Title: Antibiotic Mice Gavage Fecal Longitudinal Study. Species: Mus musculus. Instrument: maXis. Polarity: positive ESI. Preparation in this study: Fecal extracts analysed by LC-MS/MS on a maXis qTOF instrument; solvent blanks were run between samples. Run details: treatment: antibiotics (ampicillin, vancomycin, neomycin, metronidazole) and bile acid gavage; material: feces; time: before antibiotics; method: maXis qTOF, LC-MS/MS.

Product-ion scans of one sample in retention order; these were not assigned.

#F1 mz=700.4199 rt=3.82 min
Ion m/z & Abundance [%] \\
197.127 & 100 \\
429.268 & 92 \\
284.158 & 65 \\
169.131 & 63 \\
233.146 & 40 \\
298.173 & 38 \\
185.088 & 35 \\
516.301 & 22 \\
272.163 & 21 \\
430.277 & 20 \\
369.211 & 19 \\
411.251 & 19 \\
185.127 & 19 \\
159.085 & 17 \\

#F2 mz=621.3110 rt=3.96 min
Ion m/z & Abundance [%] \\
540.003 & 100 \\
218.101 & 87 \\
331.185 & 64 \\
558.016 & 33 \\
477.987 & 31 \\
263.136 & 30 \\
359.180 & 25 \\
475.995 & 19 \\
393.967 & 18 \\
245.110 & 15 \\
120.080 & 15 \\
413.973 & 14 \\
116.069 & 12 \\
332.186 & 11 \\

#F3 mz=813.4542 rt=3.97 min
Ion m/z & Abundance [%] \\
313.146 & 100 \\
242.112 & 67 \\
575.327 & 47 \\
489.266 & 30 \\
592.310 & 26 \\
610.327 & 24 \\
212.102 & 18 \\
576.326 & 17 \\
723.391 & 16 \\
274.182 & 16 \\
469.200 & 15 \\
810.907 & 13 \\
804.431 & 11 \\
618.291 & 11 \\

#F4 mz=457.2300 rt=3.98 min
Ion m/z & Abundance [%] \\
206.116 & 100 \\
144.100 & 20 \\
126.091 & 19 \\
107.048 & 16 \\
207.120 & 14 \\
136.039 & 14 \\
292.152 & 14 \\
309.179 & 13 \\
93.067 & 7 \\
291.167 & 7 \\
121.069 & 5 \\
137.049 & 5 \\
129.101 & 4 \\
152.077 & 4 \\

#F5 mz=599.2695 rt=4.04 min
Ion m/z & Abundance [%] \\
462.265 & 100 \\
337.251 & 77 \\
463.271 & 43 \\
208.065 & 36 \\
338.253 & 35 \\
126.022 & 27 \\
199.147 & 24 \\
136.038 & 23 \\
227.179 & 19 \\
319.238 & 18 \\
213.162 & 18 \\
209.131 & 17 \\
227.141 & 16 \\
480.275 & 13 \\

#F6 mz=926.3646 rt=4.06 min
Ion m/z & Abundance [%] \\
462.265 & 100 \\
480.274 & 69 \\
498.286 & 61 \\
481.279 & 28 \\
463.265 & 26 \\
478.255 & 14 \\
499.293 & 14 \\
337.247 & 14 \\
500.289 & 7 \\
479.265 & 7 \\
460.241 & 6 \\
338.254 & 6 \\
464.272 & 6 \\
596.257 & 5 \\

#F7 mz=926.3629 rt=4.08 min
Ion m/z & Abundance [%] \\
462.266 & 100 \\
480.274 & 66 \\
498.285 & 63 \\
463.265 & 26 \\
337.251 & 20 \\
481.281 & 17 \\
499.291 & 17 \\
338.255 & 8 \\
596.257 & 8 \\
500.285 & 8 \\
464.262 & 6 \\
420.228 & 5 \\
921.989 & 4 \\
478.261 & 4 \\

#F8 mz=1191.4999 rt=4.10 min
Ion m/z & Abundance [%] \\
498.286 & 100 \\
480.271 & 56 \\
462.260 & 42 \\
1013.582 & 24 \\
499.285 & 23 \\
481.273 & 20 \\
1031.598 & 20 \\
1111.533 & 19 \\
516.307 & 19 \\
1032.587 & 14 \\
1112.547 & 12 \\
1031.544 & 10 \\
1191.500 & 9 \\
500.300 & 9 \\

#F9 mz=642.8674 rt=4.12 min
Ion m/z & Abundance [%] \\
295.138 & 100 \\
212.101 & 75 \\
408.222 & 62 \\
426.230 & 42 \\
409.211 & 42 \\
313.149 & 42 \\
195.073 & 36 \\
296.128 & 28 \\
382.208 & 26 \\
187.142 & 24 \\
542.250 & 24 \\
215.135 & 20 \\
251.113 & 20 \\
589.300 & 19 \\

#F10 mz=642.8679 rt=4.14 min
Ion m/z & Abundance [%] \\
212.101 & 100 \\
295.138 & 82 \\
408.220 & 52 \\
313.144 & 34 \\
184.106 & 29 \\
426.231 & 29 \\
136.077 & 28 \\
187.144 & 27 \\
296.138 & 27 \\
390.211 & 25 \\
409.213 & 22 \\
542.248 & 19 \\
195.078 & 19 \\
543.252 & 17 \\

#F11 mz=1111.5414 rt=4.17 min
Ion m/z & Abundance [%] \\
498.287 & 100 \\
480.278 & 78 \\
462.266 & 47 \\
481.285 & 15 \\
463.269 & 14 \\
1031.575 & 13 \\
515.287 & 12 \\
499.279 & 11 \\
516.291 & 11 \\
500.277 & 10 \\
464.266 & 10 \\
618.204 & 10 \\
596.250 & 10 \\
497.268 & 9 \\

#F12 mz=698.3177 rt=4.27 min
Ion m/z & Abundance [%] \\
450.168 & 100 \\
698.315 & 52 \\
451.172 & 31 \\
573.229 & 29 \\
575.249 & 20 \\
576.259 & 17 \\
301.156 & 12 \\
574.238 & 12 \\
180.100 & 11 \\
408.156 & 9 \\
452.174 & 9 \\
263.137 & 6 \\
257.161 & 6 \\
189.115 & 6 \\

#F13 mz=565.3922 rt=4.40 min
Ion m/z & Abundance [%] \\
565.392 & 100 \\
158.093 & 16 \\
116.072 & 14 \\
175.119 & 14 \\
563.360 & 11 \\
120.081 & 10 \\
113.077 & 9 \\
175.084 & 9 \\
137.060 & 8 \\
177.128 & 7 \\
161.131 & 6 \\
180.101 & 6 \\
162.053 & 6 \\
563.315 & 6 \\

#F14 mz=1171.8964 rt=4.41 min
Ion m/z & Abundance [%] \\
204.084 & 100 \\
366.133 & 21 \\
205.089 & 13 \\
186.072 & 11 \\
168.060 & 9 \\
472.236 & 8 \\
534.227 & 7 \\
796.926 & 5 \\
900.905 & 5 \\
208.058 & 5 \\
893.297 & 5 \\
1005.362 & 5 \\
399.107 & 5 \\
454.283 & 5 \\

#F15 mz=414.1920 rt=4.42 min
Ion m/z & Abundance [%] \\
151.074 & 100 \\
191.105 & 27 \\
152.083 & 17 \\
126.021 & 16 \\
149.060 & 14 \\
169.098 & 11 \\
111.115 & 10 \\
261.190 & 10 \\
120.084 & 10 \\
121.063 & 10 \\
133.104 & 9 \\
147.079 & 9 \\
213.122 & 9 \\
161.092 & 8 \\

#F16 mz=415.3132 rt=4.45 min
Ion m/z & Abundance [%] \\
151.075 & 100 \\
294.133 & 16 \\
121.093 & 15 \\
161.056 & 13 \\
136.076 & 12 \\
205.121 & 11 \\
158.109 & 11 \\
135.111 & 11 \\
192.104 & 11 \\
107.084 & 10 \\
103.057 & 10 \\
295.227 & 10 \\
191.098 & 10 \\
290.094 & 10 \\

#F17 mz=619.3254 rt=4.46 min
Ion m/z & Abundance [%] \\
250.105 & 100 \\
540.000 & 81 \\
363.187 & 38 \\
477.985 & 33 \\
455.985 & 24 \\
558.006 & 23 \\
415.968 & 21 \\
206.116 & 20 \\
475.994 & 20 \\
393.966 & 20 \\
251.108 & 15 \\
373.174 & 14 \\
229.151 & 14 \\
353.951 & 13 \\

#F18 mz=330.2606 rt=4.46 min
Ion m/z & Abundance [%] \\
211.074 & 100 \\
212.075 & 22 \\
253.085 & 14 \\
271.095 & 11 \\
105.033 & 10 \\
159.119 & 9 \\
147.115 & 8 \\
95.050 & 7 \\
183.079 & 7 \\
210.060 & 7 \\
225.132 & 6 \\
81.045 & 6 \\
205.108 & 5 \\
253.051 & 5 \\

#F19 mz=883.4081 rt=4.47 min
Ion m/z & Abundance [%] \\
617.244 & 100 \\
323.089 & 58 \\
439.186 & 39 \\
618.248 & 35 \\
589.240 & 18 \\
590.255 & 14 \\
619.255 & 14 \\
493.198 & 13 \\
315.125 & 12 \\
324.096 & 12 \\
440.183 & 10 \\
267.168 & 10 \\
883.411 & 8 \\
421.172 & 7 \\

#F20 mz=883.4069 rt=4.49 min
Ion m/z & Abundance [%] \\
617.245 & 100 \\
618.247 & 35 \\
323.089 & 34 \\
439.185 & 24 \\
589.253 & 19 \\
619.248 & 17 \\
324.098 & 14 \\
315.130 & 13 \\
883.408 & 13 \\
615.232 & 12 \\
250.137 & 8 \\
440.189 & 8 \\
421.182 & 7 \\
437.171 & 7 \\

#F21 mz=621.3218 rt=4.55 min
Ion m/z & Abundance [%] \\
540.000 & 100 \\
477.988 & 59 \\
558.014 & 35 \\
373.169 & 26 \\
455.983 & 25 \\
475.992 & 20 \\
413.977 & 20 \\
393.972 & 15 \\
464.208 & 12 \\
415.970 & 12 \\
457.974 & 12 \\
125.992 & 12 \\
287.938 & 12 \\
466.233 & 11 \\

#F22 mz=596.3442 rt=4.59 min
Ion m/z & Abundance [%] \\
344.168 & 100 \\
345.172 & 46 \\
343.162 & 45 \\
593.325 & 18 \\
469.250 & 16 \\
470.259 & 14 \\
468.243 & 14 \\
594.331 & 12 \\
346.173 & 7 \\
471.261 & 3 \\

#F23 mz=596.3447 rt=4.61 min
Ion m/z & Abundance [%] \\
344.169 & 100 \\
345.172 & 58 \\
343.162 & 42 \\
470.261 & 28 \\
469.252 & 13 \\
346.173 & 10 \\
593.326 & 10 \\
468.244 & 10 \\
594.333 & 9 \\
471.264 & 5 \\
596.350 & 3 \\

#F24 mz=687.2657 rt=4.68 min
Ion m/z & Abundance [%] \\
299.136 & 100 \\
180.101 & 54 \\
303.167 & 47 \\
397.105 & 26 \\
300.142 & 20 \\
304.167 & 14 \\
464.218 & 11 \\
181.100 & 7 \\
589.298 & 6 \\
273.121 & 5 \\
159.093 & 5 \\
166.085 & 4 \\
398.114 & 4 \\
379.089 & 4 \\

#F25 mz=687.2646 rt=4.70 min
Ion m/z & Abundance [%] \\
299.138 & 100 \\
180.101 & 72 \\
397.104 & 50 \\
303.168 & 48 \\
464.215 & 12 \\
300.142 & 11 \\
181.106 & 8 \\
304.171 & 7 \\
589.300 & 7 \\
124.071 & 6 \\
398.104 & 5 \\
187.140 & 4 \\
235.109 & 4 \\
305.176 & 4 \\

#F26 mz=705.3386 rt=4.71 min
Ion m/z & Abundance [%] \\
208.059 & 100 \\
162.054 & 41 \\
190.048 & 26 \\
287.100 & 24 \\
180.102 & 19 \\
462.266 & 16 \\
480.268 & 14 \\
410.180 & 14 \\
209.069 & 13 \\
203.093 & 10 \\
288.103 & 9 \\
202.081 & 9 \\
413.256 & 9 \\
181.097 & 8 \\

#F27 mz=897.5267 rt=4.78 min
Ion m/z & Abundance [%] \\
373.272 & 100 \\
355.261 & 94 \\
374.278 & 27 \\
356.261 & 27 \\
391.278 & 19 \\
457.258 & 14 \\
177.057 & 13 \\
357.278 & 13 \\
229.158 & 13 \\
277.219 & 10 \\
180.078 & 10 \\
293.223 & 9 \\
389.277 & 9 \\
295.223 & 9 \\

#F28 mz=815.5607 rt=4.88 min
Ion m/z & Abundance [%] \\
373.270 & 100 \\
355.260 & 32 \\
374.273 & 20 \\
356.263 & 6 \\
371.253 & 5 \\
389.264 & 5 \\
391.280 & 4 \\
407.275 & 3 \\
247.166 & 3 \\
337.249 & 3 \\
387.251 & 3 \\
353.240 & 3 \\
261.182 & 3 \\
375.274 & 2 \\

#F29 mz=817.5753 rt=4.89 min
Ion m/z & Abundance [%] \\
373.270 & 100 \\
374.274 & 26 \\
355.260 & 23 \\
356.262 & 6 \\
391.280 & 3 \\
375.276 & 3 \\
247.168 & 2 \\
261.181 & 2 \\
371.257 & 2 \\
337.249 & 2 \\

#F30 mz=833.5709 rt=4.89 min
Ion m/z & Abundance [%] \\
371.253 & 100 \\
373.270 & 73 \\
353.245 & 70 \\
389.263 & 58 \\
372.257 & 22 \\
374.275 & 20 \\
354.248 & 18 \\
390.271 & 14 \\
355.257 & 13 \\
407.274 & 13 \\
391.279 & 9 \\
425.287 & 6 \\
335.231 & 5 \\
431.283 & 5 \\

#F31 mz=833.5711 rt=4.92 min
Ion m/z & Abundance [%] \\
373.271 & 100 \\
389.266 & 85 \\
353.245 & 79 \\
371.251 & 58 \\
374.269 & 27 \\
407.271 & 16 \\
387.245 & 15 \\
372.249 & 14 \\
390.268 & 13 \\
177.056 & 13 \\
271.169 & 12 \\
355.242 & 10 \\
391.297 & 9 \\
354.243 & 8 \\

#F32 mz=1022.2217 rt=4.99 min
Ion m/z & Abundance [%] \\
373.269 & 100 \\
817.575 & 73 \\
391.280 & 62 \\
818.578 & 39 \\
355.259 & 35 \\
374.273 & 26 \\
409.291 & 22 \\
392.284 & 16 \\
819.583 & 11 \\
356.263 & 10 \\
410.294 & 6 \\
375.277 & 3 \\
820.585 & 3 \\
393.287 & 3 \\

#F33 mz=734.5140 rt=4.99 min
Ion m/z & Abundance [%] \\
326.230 & 100 \\
308.219 & 49 \\
132.101 & 41 \\
327.234 & 16 \\
177.128 & 14 \\
280.224 & 11 \\
262.213 & 9 \\
309.221 & 9 \\
195.138 & 7 \\
325.198 & 5 \\
133.098 & 5 \\
135.118 & 5 \\
86.097 & 5 \\
149.129 & 4 \\

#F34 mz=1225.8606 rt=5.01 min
Ion m/z & Abundance [%] \\
817.576 & 100 \\
818.580 & 53 \\
373.269 & 22 \\
391.280 & 18 \\
819.581 & 14 \\
409.290 & 9 \\
355.259 & 6 \\
374.274 & 5 \\
392.283 & 5 \\
410.294 & 3 \\
820.585 & 3 \\
799.566 & 2 \\

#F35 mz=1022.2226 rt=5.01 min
Ion m/z & Abundance [%] \\
373.270 & 100 \\
817.577 & 65 \\
391.280 & 56 \\
355.260 & 34 \\
818.579 & 33 \\
374.274 & 27 \\
409.292 & 19 \\
392.284 & 14 \\
819.583 & 11 \\
356.263 & 10 \\
410.295 & 5 \\
375.276 & 4 \\
393.289 & 3 \\
820.585 & 2 \\

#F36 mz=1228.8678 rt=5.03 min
Ion m/z & Abundance [%] \\
373.269 & 100 \\
391.280 & 43 \\
355.259 & 34 \\
817.575 & 32 \\
374.273 & 30 \\
818.579 & 19 \\
392.284 & 13 \\
409.290 & 12 \\
356.263 & 10 \\
819.581 & 6 \\
375.276 & 4 \\
410.296 & 4 \\
799.564 & 4 \\
800.571 & 3 \\

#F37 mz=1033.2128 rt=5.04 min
Ion m/z & Abundance [%] \\
373.271 & 100 \\
431.272 & 50 \\
391.280 & 32 \\
839.566 & 31 \\
817.584 & 26 \\
355.263 & 26 \\
374.270 & 24 \\
840.563 & 18 \\
432.280 & 17 \\
409.289 & 16 \\
818.576 & 14 \\
426.317 & 13 \\
392.295 & 8 \\
427.320 & 8 \\

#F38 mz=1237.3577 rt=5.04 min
Ion m/z & Abundance [%] \\
817.579 & 100 \\
373.270 & 79 \\
839.552 & 63 \\
818.578 & 46 \\
391.277 & 46 \\
426.317 & 40 \\
431.278 & 28 \\
819.587 & 28 \\
409.290 & 23 \\
825.536 & 21 \\
840.553 & 20 \\
826.544 & 17 \\
374.269 & 17 \\
841.566 & 16 \\

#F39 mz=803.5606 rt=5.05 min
Ion m/z & Abundance [%] \\
341.243 & 100 \\
359.254 & 66 \\
355.257 & 31 \\
342.248 & 29 \\
373.269 & 17 \\
360.260 & 14 \\
356.262 & 12 \\
374.273 & 9 \\
272.122 & 8 \\
323.234 & 7 \\
343.253 & 5 \\
159.117 & 5 \\
377.268 & 5 \\
375.269 & 5 \\

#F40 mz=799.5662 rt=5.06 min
Ion m/z & Abundance [%] \\
355.260 & 100 \\
373.270 & 86 \\
341.244 & 60 \\
359.252 & 57 \\
356.259 & 24 \\
337.244 & 14 \\
374.272 & 13 \\
371.248 & 11 \\
353.237 & 9 \\
342.241 & 7 \\
255.208 & 7 \\
361.192 & 7 \\
373.215 & 7 \\
375.273 & 7 \\

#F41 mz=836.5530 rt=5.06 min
Ion m/z & Abundance [%] \\
431.272 & 100 \\
373.269 & 58 \\
426.318 & 25 \\
355.259 & 20 \\
432.273 & 18 \\
374.274 & 13 \\
391.281 & 13 \\
356.260 & 6 \\
389.263 & 6 \\
429.256 & 6 \\
392.287 & 6 \\
427.319 & 5 \\
337.246 & 5 \\
283.128 & 4 \\

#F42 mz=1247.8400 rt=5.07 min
Ion m/z & Abundance [%] \\
431.273 & 100 \\
432.274 & 22 \\
839.560 & 16 \\
373.270 & 12 \\
837.537 & 7 \\
840.568 & 6 \\
429.259 & 6 \\
374.280 & 6 \\
433.283 & 5 \\
355.258 & 4 \\
391.283 & 4 \\
838.556 & 4 \\
426.322 & 3 \\
836.545 & 3 \\

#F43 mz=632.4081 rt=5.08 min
Ion m/z & Abundance [%] \\
355.260 & 100 \\
373.269 & 46 \\
431.271 & 17 \\
356.257 & 16 \\
481.264 & 15 \\
374.269 & 14 \\
391.291 & 12 \\
447.243 & 10 \\
483.256 & 10 \\
207.138 & 9 \\
447.188 & 8 \\
235.159 & 8 \\
259.187 & 7 \\
213.966 & 7 \\

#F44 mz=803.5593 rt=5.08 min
Ion m/z & Abundance [%] \\
341.246 & 100 \\
359.259 & 46 \\
355.261 & 34 \\
395.284 & 31 \\
373.267 & 18 \\
342.254 & 18 \\
377.268 & 13 \\
360.255 & 12 \\
356.262 & 11 \\
315.195 & 8 \\
395.237 & 8 \\
175.148 & 8 \\
396.288 & 7 \\
374.266 & 7 \\

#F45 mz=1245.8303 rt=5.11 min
Ion m/z & Abundance [%] \\
431.270 & 100 \\
429.261 & 52 \\
837.543 & 48 \\
432.279 & 34 \\
839.560 & 31 \\
430.265 & 25 \\
373.271 & 23 \\
836.539 & 16 \\
407.275 & 15 \\
424.295 & 13 \\
447.261 & 11 \\
835.531 & 11 \\
426.318 & 11 \\
838.510 & 11 \\

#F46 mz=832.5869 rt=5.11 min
Ion m/z & Abundance [%] \\
389.264 & 100 \\
373.269 & 67 \\
353.246 & 61 \\
355.257 & 45 \\
407.274 & 43 \\
429.257 & 37 \\
390.270 & 37 \\
371.252 & 35 \\
374.273 & 22 \\
424.300 & 22 \\
391.279 & 21 \\
354.252 & 17 \\
337.247 & 15 \\
335.232 & 15 \\

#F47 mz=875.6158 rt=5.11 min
Ion m/z & Abundance [%] \\
431.310 & 100 \\
413.300 & 84 \\
373.271 & 48 \\
355.258 & 44 \\
414.304 & 34 \\
432.312 & 28 \\
389.264 & 22 \\
353.244 & 20 \\
371.257 & 11 \\
177.052 & 11 \\
337.252 & 9 \\
407.274 & 9 \\
189.126 & 9 \\
355.214 & 9 \\

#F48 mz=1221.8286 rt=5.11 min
Ion m/z & Abundance [%] \\
373.270 & 100 \\
407.274 & 38 \\
391.278 & 23 \\
355.261 & 20 \\
389.265 & 19 \\
374.275 & 14 \\
817.569 & 10 \\
353.240 & 10 \\
408.269 & 8 \\
815.558 & 7 \\
816.565 & 6 \\
371.251 & 5 \\
390.265 & 4 \\
818.585 & 4 \\

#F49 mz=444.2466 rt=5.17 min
Ion m/z & Abundance [%] \\
138.088 & 100 \\
122.062 & 26 \\
251.173 & 24 \\
207.145 & 20 \\
139.091 & 18 \\
228.045 & 14 \\
140.105 & 13 \\
149.095 & 8 \\
85.029 & 7 \\
179.150 & 7 \\
444.246 & 7 \\
121.098 & 6 \\
208.151 & 6 \\
233.158 & 6 \\

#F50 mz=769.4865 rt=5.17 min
Ion m/z & Abundance [%] \\
279.229 & 100 \\
355.260 & 27 \\
280.232 & 25 \\
137.133 & 24 \\
373.272 & 21 \\
123.115 & 12 \\
195.135 & 10 \\
374.276 & 10 \\
223.167 & 10 \\
395.287 & 9 \\
356.259 & 8 \\
209.147 & 8 \\
95.087 & 7 \\
173.128 & 6 \\

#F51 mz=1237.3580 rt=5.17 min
Ion m/z & Abundance [%] \\
817.578 & 100 \\
839.558 & 83 \\
818.577 & 59 \\
391.282 & 58 \\
840.565 & 51 \\
431.270 & 46 \\
373.269 & 36 \\
392.285 & 27 \\
426.319 & 24 \\
819.586 & 18 \\
817.483 & 12 \\
432.288 & 10 \\
841.603 & 8 \\
427.325 & 7 \\

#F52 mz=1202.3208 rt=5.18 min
Ion m/z & Abundance [%] \\
279.228 & 100 \\
391.280 & 65 \\
817.580 & 61 \\
373.270 & 29 \\
818.582 & 28 \\
769.488 & 27 \\
280.233 & 24 \\
392.284 & 23 \\
383.186 & 15 \\
374.272 & 14 \\
770.495 & 11 \\
819.596 & 11 \\
431.281 & 8 \\
393.293 & 7 \\

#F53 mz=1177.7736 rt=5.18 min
Ion m/z & Abundance [%] \\
279.229 & 100 \\
280.233 & 23 \\
373.274 & 21 \\
391.284 & 19 \\
392.280 & 8 \\
355.258 & 8 \\
407.277 & 3 \\
374.272 & 3 \\
375.280 & 3 \\
769.487 & 2 \\
390.268 & 2 \\
262.130 & 2 \\

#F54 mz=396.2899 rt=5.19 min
Ion m/z & Abundance [%] \\
175.110 & 100 \\
147.079 & 95 \\
163.074 & 93 \\
245.190 & 89 \\
175.073 & 88 \\
185.097 & 79 \\
330.240 & 78 \\
129.069 & 76 \\
157.099 & 69 \\
255.170 & 69 \\
151.074 & 67 \\
359.264 & 66 \\
105.069 & 63 \\
171.117 & 61 \\

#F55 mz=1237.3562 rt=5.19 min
Ion m/z & Abundance [%] \\
817.570 & 100 \\
391.279 & 93 \\
839.549 & 84 \\
818.574 & 64 \\
840.558 & 45 \\
431.268 & 43 \\
373.270 & 36 \\
426.318 & 35 \\
432.275 & 34 \\
392.287 & 26 \\
841.562 & 15 \\
819.574 & 15 \\
374.276 & 9 \\
427.314 & 9 \\

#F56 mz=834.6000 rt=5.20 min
Ion m/z & Abundance [%] \\
431.274 & 100 \\
373.272 & 94 \\
355.260 & 93 \\
391.282 & 80 \\
374.275 & 43 \\
389.269 & 23 \\
426.318 & 19 \\
356.263 & 18 \\
353.245 & 17 \\
392.287 & 16 \\
632.403 & 16 \\
371.254 & 14 \\
427.322 & 11 \\
337.249 & 10 \\

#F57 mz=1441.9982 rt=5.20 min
Ion m/z & Abundance [%] \\
817.580 & 100 \\
839.563 & 66 \\
818.580 & 35 \\
840.566 & 32 \\
391.286 & 17 \\
819.591 & 16 \\
426.318 & 13 \\
841.566 & 9 \\
834.605 & 8 \\
395.289 & 7 \\
431.273 & 6 \\
835.584 & 5 \\
820.589 & 5 \\
817.484 & 5 \\

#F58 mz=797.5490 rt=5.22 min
Ion m/z & Abundance [%] \\
371.254 & 100 \\
353.244 & 64 \\
355.260 & 44 \\
372.257 & 23 \\
373.272 & 23 \\
354.247 & 16 \\
356.263 & 14 \\
391.282 & 10 \\
335.222 & 10 \\
389.264 & 9 \\
395.290 & 9 \\
374.274 & 8 \\
337.253 & 6 \\
347.135 & 6 \\

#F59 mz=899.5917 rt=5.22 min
Ion m/z & Abundance [%] \\
491.307 & 100 \\
492.312 & 36 \\
473.300 & 26 \\
474.308 & 15 \\
493.312 & 7 \\
455.282 & 7 \\
492.268 & 6 \\
395.281 & 5 \\
489.315 & 5 \\
491.257 & 5 \\
255.169 & 5 \\
396.292 & 4 \\
337.248 & 4 \\
471.287 & 3 \\

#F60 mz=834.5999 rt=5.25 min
Ion m/z & Abundance [%] \\
429.257 & 100 \\
371.253 & 56 \\
424.301 & 48 \\
353.244 & 43 \\
373.267 & 28 \\
372.258 & 27 \\
425.303 & 24 \\
431.273 & 23 \\
389.273 & 22 \\
430.269 & 15 \\
354.250 & 15 \\
391.284 & 12 \\
355.266 & 11 \\
407.277 & 9 \\

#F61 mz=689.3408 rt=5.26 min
Ion m/z & Abundance [%] \\
462.264 & 100 \\
337.249 & 52 \\
192.063 & 24 \\
463.261 & 18 \\
146.058 & 18 \\
174.054 & 17 \\
319.240 & 16 \\
208.058 & 11 \\
227.145 & 11 \\
338.252 & 11 \\
320.242 & 10 \\
126.021 & 10 \\
193.068 & 9 \\
361.280 & 9 \\

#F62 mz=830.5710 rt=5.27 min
Ion m/z & Abundance [%] \\
371.256 & 100 \\
424.307 & 57 \\
353.244 & 42 \\
379.290 & 39 \\
389.261 & 31 \\
390.271 & 18 \\
361.282 & 15 \\
372.251 & 14 \\
407.270 & 14 \\
354.249 & 11 \\
425.304 & 11 \\
391.280 & 11 \\
203.174 & 11 \\
337.249 & 8 \\

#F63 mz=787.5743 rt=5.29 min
Ion m/z & Abundance [%] \\
379.291 & 100 \\
361.281 & 59 \\
380.294 & 30 \\
362.283 & 14 \\
344.255 & 5 \\
381.300 & 3 \\
290.207 & 3 \\
279.228 & 2 \\
273.183 & 2 \\

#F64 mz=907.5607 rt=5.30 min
Ion m/z & Abundance [%] \\
379.291 & 100 \\
361.281 & 25 \\
380.302 & 18 \\
362.280 & 6 \\
381.299 & 4 \\
373.270 & 3 \\
126.059 & 3 \\
499.217 & 2 \\
397.263 & 2 \\

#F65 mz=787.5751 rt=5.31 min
Ion m/z & Abundance [%] \\
379.291 & 100 \\
361.281 & 56 \\
380.294 & 23 \\
362.285 & 17 \\
344.254 & 5 \\
279.229 & 5 \\
381.295 & 5 \\
365.314 & 3 \\
273.184 & 3 \\

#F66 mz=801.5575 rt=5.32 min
Ion m/z & Abundance [%] \\
379.294 & 100 \\
361.280 & 73 \\
380.297 & 40 \\
391.273 & 28 \\
355.264 & 26 \\
373.272 & 24 \\
362.287 & 22 \\
356.260 & 10 \\
147.119 & 9 \\
381.301 & 9 \\
180.103 & 8 \\
290.201 & 8 \\
151.074 & 7 \\
365.320 & 7 \\

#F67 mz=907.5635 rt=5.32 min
Ion m/z & Abundance [%] \\
379.291 & 100 \\
380.293 & 20 \\
361.286 & 18 \\
362.287 & 12 \\
379.244 & 8 \\
431.277 & 7 \\
344.256 & 6 \\
365.308 & 5 \\
391.288 & 5 \\
356.218 & 4 \\
381.302 & 3 \\
215.146 & 3 \\
532.180 & 3 \\
379.214 & 3 \\

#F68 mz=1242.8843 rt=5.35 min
Ion m/z & Abundance [%] \\
817.576 & 100 \\
426.317 & 73 \\
818.578 & 49 \\
373.270 & 46 \\
834.601 & 26 \\
427.321 & 23 \\
374.272 & 14 \\
819.580 & 13 \\
835.609 & 13 \\
799.565 & 9 \\
839.555 & 8 \\
391.280 & 8 \\
431.274 & 7 \\
800.561 & 5 \\

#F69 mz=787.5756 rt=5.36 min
Ion m/z & Abundance [%] \\
379.293 & 100 \\
361.282 & 31 \\
380.294 & 25 \\
362.288 & 12 \\
373.272 & 10 \\
279.230 & 8 \\
301.211 & 6 \\
365.312 & 4 \\
344.255 & 4 \\
381.296 & 3 \\
363.290 & 3 \\
356.266 & 3 \\
319.228 & 2 \\
355.261 & 2 \\

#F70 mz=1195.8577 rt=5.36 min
Ion m/z & Abundance [%] \\
379.293 & 100 \\
380.295 & 23 \\
373.271 & 12 \\
426.319 & 9 \\
374.272 & 5 \\
427.325 & 3 \\
381.300 & 3 \\
391.286 & 3 \\
279.228 & 3 \\
375.323 & 2 \\
383.322 & 2 \\
787.578 & 2 \\
791.461 & 2 \\
817.565 & 2 \\

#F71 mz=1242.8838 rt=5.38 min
Ion m/z & Abundance [%] \\
817.576 & 100 \\
426.318 & 94 \\
818.580 & 51 \\
373.269 & 44 \\
834.602 & 24 \\
427.321 & 22 \\
819.584 & 15 \\
431.271 & 14 \\
374.273 & 12 \\
835.607 & 12 \\
839.557 & 11 \\
799.564 & 9 \\
391.280 & 8 \\
428.322 & 4 \\

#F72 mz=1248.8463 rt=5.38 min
Ion m/z & Abundance [%] \\
839.560 & 100 \\
431.273 & 57 \\
840.563 & 56 \\
427.320 & 24 \\
426.317 & 24 \\
818.581 & 24 \\
819.585 & 19 \\
432.274 & 16 \\
841.562 & 14 \\
373.270 & 13 \\
835.606 & 12 \\
817.579 & 10 \\
374.273 & 9 \\
836.606 & 8 \\

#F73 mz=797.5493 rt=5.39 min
Ion m/z & Abundance [%] \\
355.259 & 100 \\
373.269 & 72 \\
356.263 & 26 \\
374.273 & 19 \\
389.266 & 12 \\
371.254 & 7 \\
353.242 & 6 \\
390.268 & 3 \\
337.247 & 3 \\
357.266 & 3 \\
391.284 & 3 \\
319.240 & 3 \\
245.150 & 2 \\
247.169 & 2 \\

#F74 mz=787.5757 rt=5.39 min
Ion m/z & Abundance [%] \\
379.292 & 100 \\
361.280 & 50 \\
380.294 & 23 \\
381.300 & 10 \\
373.266 & 9 \\
362.277 & 8 \\
301.213 & 6 \\
279.231 & 5 \\
177.055 & 4 \\
377.209 & 4 \\
355.271 & 4 \\
379.210 & 4 \\
365.305 & 3 \\
359.264 & 3 \\

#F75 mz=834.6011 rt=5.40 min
Ion m/z & Abundance [%] \\
373.270 & 100 \\
355.259 & 63 \\
426.317 & 43 \\
374.273 & 25 \\
356.263 & 16 \\
391.280 & 11 \\
427.320 & 11 \\
431.272 & 9 \\
817.578 & 3 \\
375.276 & 3 \\
392.284 & 3 \\
429.256 & 3 \\
818.578 & 2 \\

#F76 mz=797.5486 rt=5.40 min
Ion m/z & Abundance [%] \\
355.260 & 100 \\
373.270 & 64 \\
356.263 & 30 \\
374.273 & 19 \\
389.262 & 12 \\
337.248 & 6 \\
353.242 & 5 \\
371.256 & 4 \\
357.263 & 4 \\
375.274 & 3 \\
319.236 & 2 \\
245.150 & 2 \\
391.281 & 2 \\

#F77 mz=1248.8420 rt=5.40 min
Ion m/z & Abundance [%] \\
839.557 & 100 \\
840.562 & 52 \\
431.273 & 43 \\
426.317 & 19 \\
818.578 & 18 \\
427.323 & 16 \\
819.584 & 16 \\
841.565 & 16 \\
432.275 & 11 \\
817.574 & 9 \\
373.269 & 9 \\
835.610 & 8 \\
428.323 & 7 \\
836.610 & 7 \\

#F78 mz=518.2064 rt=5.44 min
Ion m/z & Abundance [%] \\
393.126 & 100 \\
162.113 & 31 \\
394.131 & 18 \\
109.098 & 15 \\
515.328 & 12 \\
164.065 & 11 \\
187.104 & 11 \\
177.056 & 10 \\
188.067 & 9 \\
203.093 & 9 \\
205.092 & 9 \\
147.111 & 9 \\
499.299 & 8 \\
313.169 & 8 \\

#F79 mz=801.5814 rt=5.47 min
Ion m/z & Abundance [%] \\
355.259 & 100 \\
373.271 & 82 \\
356.263 & 21 \\
357.271 & 20 \\
374.274 & 13 \\
358.280 & 7 \\
337.257 & 6 \\
313.204 & 6 \\
207.136 & 6 \\
159.113 & 5 \\
193.124 & 5 \\
338.251 & 5 \\
353.248 & 5 \\
389.256 & 4 \\

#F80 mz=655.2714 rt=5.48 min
Ion m/z & Abundance [%] \\
655.274 & 100 \\
301.154 & 7 \\
125.113 & 7 \\
245.072 & 6 \\
154.047 & 6 \\
279.125 & 6 \\
193.122 & 6 \\
236.050 & 6 \\
85.029 & 5 \\
636.296 & 5 \\
126.128 & 5 \\
355.257 & 5 \\
497.305 & 5 \\
247.169 & 5 \\

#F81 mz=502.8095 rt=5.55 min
Ion m/z & Abundance [%] \\
187.142 & 100 \\
215.137 & 33 \\
501.307 & 18 \\
303.136 & 14 \\
487.320 & 14 \\
86.095 & 12 \\
199.180 & 11 \\
175.120 & 11 \\
486.278 & 9 \\
135.082 & 9 \\
261.160 & 9 \\
277.030 & 8 \\
500.310 & 8 \\
101.073 & 7 \\

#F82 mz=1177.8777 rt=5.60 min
Ion m/z & Abundance [%] \\
357.273 & 100 \\
358.278 & 26 \\
375.286 & 15 \\
785.581 & 6 \\
359.281 & 4 \\
376.284 & 4 \\
339.262 & 3 \\

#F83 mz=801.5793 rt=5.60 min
Ion m/z & Abundance [%] \\
355.259 & 100 \\
373.266 & 83 \\
357.273 & 74 \\
356.263 & 22 \\
374.277 & 22 \\
358.278 & 20 \\
221.153 & 9 \\
375.279 & 8 \\
161.131 & 7 \\
261.176 & 6 \\
391.283 & 5 \\
149.136 & 5 \\
337.244 & 5 \\
353.242 & 5 \\

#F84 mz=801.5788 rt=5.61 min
Ion m/z & Abundance [%] \\
355.259 & 100 \\
357.274 & 86 \\
373.269 & 63 \\
356.264 & 24 \\
358.276 & 23 \\
161.134 & 10 \\
409.287 & 10 \\
221.148 & 9 \\
374.276 & 9 \\
181.119 & 9 \\
354.239 & 8 \\
391.286 & 8 \\
321.269 & 7 \\
339.260 & 7 \\

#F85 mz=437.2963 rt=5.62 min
Ion m/z & Abundance [%] \\
204.174 & 100 \\
267.206 & 53 \\
276.196 & 21 \\
268.200 & 17 \\
339.225 & 14 \\
321.220 & 12 \\
222.175 & 12 \\
275.207 & 9 \\
138.127 & 9 \\
258.180 & 8 \\
322.221 & 8 \\
109.101 & 8 \\
156.092 & 7 \\
134.083 & 7 \\

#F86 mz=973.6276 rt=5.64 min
Ion m/z & Abundance [%] \\
303.167 & 100 \\
593.327 & 30 \\
304.168 & 23 \\
381.311 & 21 \\
468.245 & 16 \\
595.339 & 12 \\
180.100 & 11 \\
594.334 & 9 \\
305.177 & 9 \\
363.292 & 5 \\
596.364 & 5 \\
615.329 & 4 \\
469.252 & 3 \\
597.370 & 3 \\

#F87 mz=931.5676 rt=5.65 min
Ion m/z & Abundance [%] \\
615.312 & 100 \\
617.324 & 48 \\
616.311 & 41 \\
325.150 & 19 \\
313.148 & 14 \\
314.151 & 6 \\
357.275 & 6 \\
618.344 & 5 \\
452.260 & 4 \\
145.030 & 3 \\
432.267 & 3 \\
383.329 & 3 \\
315.163 & 3 \\
181.049 & 3 \\

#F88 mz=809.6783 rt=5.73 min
Ion m/z & Abundance [%] \\
120.079 & 100 \\
136.075 & 78 \\
86.095 & 20 \\
419.190 & 20 \\
121.086 & 19 \\
116.068 & 19 \\
240.135 & 14 \\
137.078 & 12 \\
644.268 & 9 \\
761.308 & 9 \\
280.231 & 7 \\
249.160 & 7 \\
388.120 & 7 \\
357.157 & 6 \\

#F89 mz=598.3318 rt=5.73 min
Ion m/z & Abundance [%] \\
162.053 & 100 \\
190.048 & 88 \\
208.058 & 78 \\
209.061 & 24 \\
180.100 & 23 \\
457.252 & 17 \\
163.053 & 16 \\
181.104 & 12 \\
217.142 & 10 \\
126.090 & 8 \\
213.159 & 8 \\
177.058 & 8 \\
133.099 & 6 \\
355.260 & 6 \\

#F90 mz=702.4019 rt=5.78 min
Ion m/z & Abundance [%] \\
333.177 & 100 \\
474.257 & 14 \\
287.168 & 13 \\
334.183 & 12 \\
446.257 & 7 \\
335.181 & 6 \\
86.099 & 6 \\
402.230 & 5 \\
475.256 & 4 \\
153.079 & 4 \\
229.154 & 4 \\
361.171 & 4 \\
180.100 & 4 \\
389.174 & 4 \\

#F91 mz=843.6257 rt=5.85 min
Ion m/z & Abundance [%] \\
357.276 & 100 \\
397.308 & 62 \\
415.319 & 46 \\
413.300 & 30 \\
358.277 & 28 \\
375.286 & 18 \\
416.316 & 17 \\
395.290 & 15 \\
414.306 & 9 \\
398.306 & 9 \\
339.263 & 8 \\
396.292 & 8 \\
391.281 & 7 \\
321.254 & 7 \\
